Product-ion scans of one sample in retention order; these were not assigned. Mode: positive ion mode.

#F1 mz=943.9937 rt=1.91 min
107.966 (12) 196.090 (11) 216.055 (9) 431.938 (13) 434.938 (5) 444.823 (12) 570.267 (12) 603.694 (11) 657.867 (7) 666.833 (15) 831.817 (13) 852.825 (7) 942.201 (6) 943.996 (100)

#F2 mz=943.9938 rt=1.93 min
242.904 (14) 494.866 (11) 529.175 (7) 700.189 (9) 702.855 (5) 707.968 (3) 708.012 (6) 714.652 (12) 782.970 (20) 823.918 (12) 850.733 (4) 931.844 (4) 943.992 (100)

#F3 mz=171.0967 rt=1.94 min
144.043 (42) 146.998 (19) 152.948 (20) 171.100 (100)

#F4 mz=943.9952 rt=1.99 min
241.100 (18) 409.952 (12) 412.704 (5) 702.061 (8) 742.133 (15) 806.695 (10) 811.996 (7) 926.527 (7) 943.983 (100)

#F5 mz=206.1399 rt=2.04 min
111.117 (100) 131.948 (72) 145.932 (85) 146.084 (92) 160.131 (96) 186.969 (34) 187.006 (34)

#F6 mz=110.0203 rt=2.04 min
87.005 (68) 98.515 (100) 98.559 (8) 98.639 (4) 99.442 (13) 99.484 (10) 99.935 (10)

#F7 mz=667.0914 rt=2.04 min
188.124 (4) 229.921 (8) 250.916 (9) 269.937 (5) 270.001 (5) 274.926 (6) 289.951 (9) 291.937 (5) 313.206 (7) 341.153 (10) 351.957 (9) 415.974 (5) 424.929 (6) 448.028 (9) 457.034 (7) 480.978 (9) 498.048 (5) 519.994 (4) 522.127 (5) 540.011 (8) 541.008 (7) 547.762 (6) 571.360 (4) 622.033 (100) 622.103 (6) 623.029 (29) 624.039 (5) 665.139 (10)

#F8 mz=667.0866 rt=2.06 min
182.969 (7) 248.970 (5) 250.911 (5) 269.943 (6) 274.941 (11) 281.928 (12) 285.954 (5) 290.933 (4) 309.950 (7) 311.941 (6) 331.954 (6) 341.982 (9) 350.933 (7) 351.979 (12) 393.945 (3) 413.983 (7) 415.968 (5) 478.435 (2) 483.483 (8) 489.014 (4) 540.015 (17) 543.050 (4) 573.054 (8) 620.991 (7) 622.027 (100) 623.035 (18) 624.898 (3) 641.462 (5)

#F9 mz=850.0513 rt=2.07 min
230.930 (24) 320.911 (16) 391.938 (10) 399.955 (11) 469.283 (22) 563.978 (4) 564.257 (11) 573.783 (11) 584.774 (18) 617.033 (15) 627.812 (12) 655.977 (25) 659.980 (13) 675.977 (11) 680.236 (10) 735.046 (10) 743.015 (11) 807.999 (100) 850.060 (34)

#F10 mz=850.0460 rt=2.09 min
226.105 (21) 227.928 (21) 228.117 (24) 228.907 (11) 319.948 (9) 359.941 (15) 405.964 (15) 431.958 (5) 463.705 (5) 468.944 (8) 471.949 (10) 531.957 (3) 543.959 (9) 563.949 (7) 564.698 (12) 580.810 (13) 636.633 (12) 675.987 (9) 697.999 (7) 702.484 (5) 731.843 (4) 753.912 (14) 805.286 (7) 807.995 (100) 808.939 (10) 808.987 (18) 810.012 (13) 850.044 (39)

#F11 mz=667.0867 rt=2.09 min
181.952 (4) 186.963 (7) 226.881 (5) 226.980 (6) 247.933 (4) 285.956 (7) 288.930 (6) 329.949 (5) 357.073 (5) 378.931 (5) 391.972 (5) 393.960 (7) 421.998 (5) 433.978 (5) 443.168 (5) 458.848 (4) 493.810 (4) 493.999 (6) 521.080 (3) 540.005 (17) 558.211 (5) 558.659 (5) 586.111 (5) 613.024 (4) 621.948 (7) 622.029 (100) 623.033 (13) 639.480 (5)

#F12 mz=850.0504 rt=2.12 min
164.034 (10) 175.984 (13) 319.936 (30) 385.695 (9) 386.745 (6) 388.978 (13) 395.756 (13) 414.723 (8) 443.876 (13) 495.759 (11) 543.948 (14) 564.968 (12) 566.935 (16) 571.990 (9) 584.759 (9) 656.972 (7) 676.980 (14) 696.003 (14) 747.047 (13) 763.536 (19) 806.353 (20) 807.209 (5) 808.001 (100) 809.007 (27) 809.999 (14) 810.032 (12) 830.145 (14) 850.048 (20)

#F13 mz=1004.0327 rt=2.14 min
195.064 (16) 527.663 (9) 601.936 (14) 708.937 (5) 765.208 (9) 854.642 (13) 876.958 (10) 917.494 (6) 943.980 (100) 944.115 (18) 944.996 (54) 946.017 (5) 968.679 (9)

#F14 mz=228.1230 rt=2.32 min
105.932 (33) 141.955 (5) 152.987 (33) 164.944 (27) 181.944 (37) 186.956 (100) 200.058 (50) 204.973 (40)

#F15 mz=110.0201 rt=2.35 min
78.000 (23) 87.003 (25) 89.512 (22) 98.514 (100) 99.745 (3) 108.519 (22)

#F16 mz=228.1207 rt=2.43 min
85.099 (16) 97.990 (12) 117.944 (15) 119.865 (8) 159.970 (18) 173.099 (17) 185.110 (14) 186.952 (13) 186.972 (18) 187.002 (23) 210.121 (17) 211.115 (7) 226.098 (14) 228.123 (100)

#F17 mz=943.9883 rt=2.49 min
261.048 (7) 267.118 (9) 283.151 (10) 340.124 (9) 377.911 (6) 405.038 (9) 413.721 (7) 476.724 (9) 493.589 (4) 497.777 (3) 624.630 (7) 724.879 (5) 756.798 (7) 763.737 (6) 765.711 (8) 794.292 (4) 800.917 (5) 851.994 (11) 900.462 (6) 943.991 (100)

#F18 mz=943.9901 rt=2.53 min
417.945 (13) 429.063 (10) 451.113 (11) 485.976 (21) 575.989 (8) 810.139 (13) 813.259 (12) 822.937 (12) 831.872 (12) 889.819 (9) 900.212 (7) 915.702 (10) 943.991 (100)

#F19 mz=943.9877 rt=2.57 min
249.112 (19) 477.995 (13) 478.984 (7) 498.978 (20) 592.994 (14) 688.113 (22) 757.808 (15) 811.435 (8) 826.005 (14) 882.984 (11) 883.617 (7) 943.993 (100)

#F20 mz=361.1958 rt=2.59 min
93.075 (19) 151.072 (20) 163.071 (100) 165.096 (16) 168.031 (16) 172.033 (22) 177.082 (27) 195.107 (17) 206.101 (16) 209.059 (22) 209.863 (15) 229.137 (15) 234.016 (15) 234.897 (22) 237.113 (17) 267.128 (25) 268.109 (15) 275.980 (20) 284.889 (15) 299.161 (32) 300.141 (29) 300.204 (24) 301.147 (16) 315.110 (16) 329.166 (35) 329.202 (17) 345.058 (21) 347.169 (20)

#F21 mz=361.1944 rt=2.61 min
75.992 (15) 163.069 (78) 165.044 (24) 165.092 (21) 177.087 (16) 178.090 (14) 193.088 (13) 195.096 (29) 206.074 (30) 207.100 (17) 223.105 (64) 235.008 (27) 235.104 (25) 237.080 (16) 257.128 (19) 267.128 (100) 268.132 (34) 269.142 (16) 283.185 (25) 285.140 (30) 292.953 (16) 296.968 (22) 299.151 (61) 300.155 (24) 319.988 (16) 329.168 (50) 347.173 (21) 351.946 (12)

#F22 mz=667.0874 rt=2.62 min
236.952 (4) 246.921 (5) 267.946 (5) 269.931 (6) 274.940 (6) 289.951 (6) 290.918 (7) 313.084 (11) 329.964 (5) 331.951 (9) 344.932 (11) 365.030 (6) 393.962 (10) 413.979 (6) 415.980 (10) 464.240 (4) 475.105 (4) 477.009 (8) 488.047 (7) 505.744 (5) 540.002 (12) 541.023 (7) 608.124 (6) 610.085 (5) 621.958 (9) 622.033 (100) 623.038 (28) 640.801 (6)

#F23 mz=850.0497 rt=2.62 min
228.117 (19) 277.931 (8) 299.928 (16) 337.196 (13) 431.909 (10) 443.991 (15) 463.163 (17) 526.260 (13) 533.915 (15) 543.978 (17) 592.752 (11) 638.827 (15) 639.707 (9) 675.996 (12) 676.991 (17) 754.906 (12) 789.107 (8) 799.289 (10) 799.718 (12) 806.952 (14) 807.996 (100) 808.084 (13) 808.639 (8) 809.011 (31) 809.067 (8) 826.224 (17) 848.440 (11) 850.061 (26)

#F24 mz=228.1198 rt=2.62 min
85.063 (21) 101.961 (12) 105.933 (15) 125.050 (18) 139.090 (8) 181.977 (19) 183.093 (7) 186.961 (29) 209.118 (6) 228.116 (100)

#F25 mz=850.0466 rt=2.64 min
216.950 (20) 227.943 (30) 228.090 (42) 228.127 (35) 236.968 (25) 246.120 (25) 268.844 (14) 271.926 (23) 330.954 (29) 334.908 (17) 386.975 (36) 449.954 (43) 459.230 (20) 505.932 (20) 548.081 (19) 551.990 (16) 563.957 (17) 612.050 (28) 614.065 (18) 635.127 (22) 675.978 (21) 694.000 (24) 707.086 (26) 711.343 (19) 733.771 (28) 757.693 (35) 807.990 (100) 809.008 (39)

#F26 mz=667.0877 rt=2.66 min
140.066 (9) 225.895 (6) 274.931 (7) 287.948 (14) 296.146 (6) 316.943 (8) 319.152 (7) 336.952 (5) 413.970 (16) 415.991 (5) 426.891 (4) 455.982 (8) 457.974 (5) 464.128 (3) 474.279 (5) 475.995 (5) 478.012 (11) 502.280 (7) 539.998 (13) 609.119 (6) 618.371 (7) 621.542 (5) 622.029 (100) 623.038 (16) 624.053 (4) 626.977 (5) 630.982 (5) 645.873 (6)

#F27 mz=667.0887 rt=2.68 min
243.941 (5) 266.923 (6) 267.080 (6) 269.933 (14) 289.946 (9) 290.939 (8) 322.918 (5) 328.972 (6) 333.954 (4) 391.964 (8) 394.947 (3) 418.731 (3) 475.990 (6) 482.311 (5) 514.892 (5) 520.006 (4) 536.039 (8) 541.020 (3) 541.889 (8) 543.813 (4) 559.009 (7) 581.192 (6) 587.238 (6) 605.715 (3) 622.025 (100) 622.183 (4) 623.030 (14) 624.027 (6)

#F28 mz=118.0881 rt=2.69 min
118.086 (100) 118.123 (15) 118.512 (2)

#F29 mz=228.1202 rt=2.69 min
182.164 (77) 187.171 (100) 189.124 (9) 209.152 (63)

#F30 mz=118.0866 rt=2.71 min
100.076 (12) 118.086 (100)

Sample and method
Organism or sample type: Homo sapiens
Instrument: maXis
Preparation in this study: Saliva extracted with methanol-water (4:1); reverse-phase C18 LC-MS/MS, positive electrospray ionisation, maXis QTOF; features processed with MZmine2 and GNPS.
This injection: clinical group: severe dental caries; method: C18 reverse phase, ESI positive, maXis; material: saliva; dentition stage: Mixed; extract: methanol-water (4:1)
Project: Children Saliva
Repository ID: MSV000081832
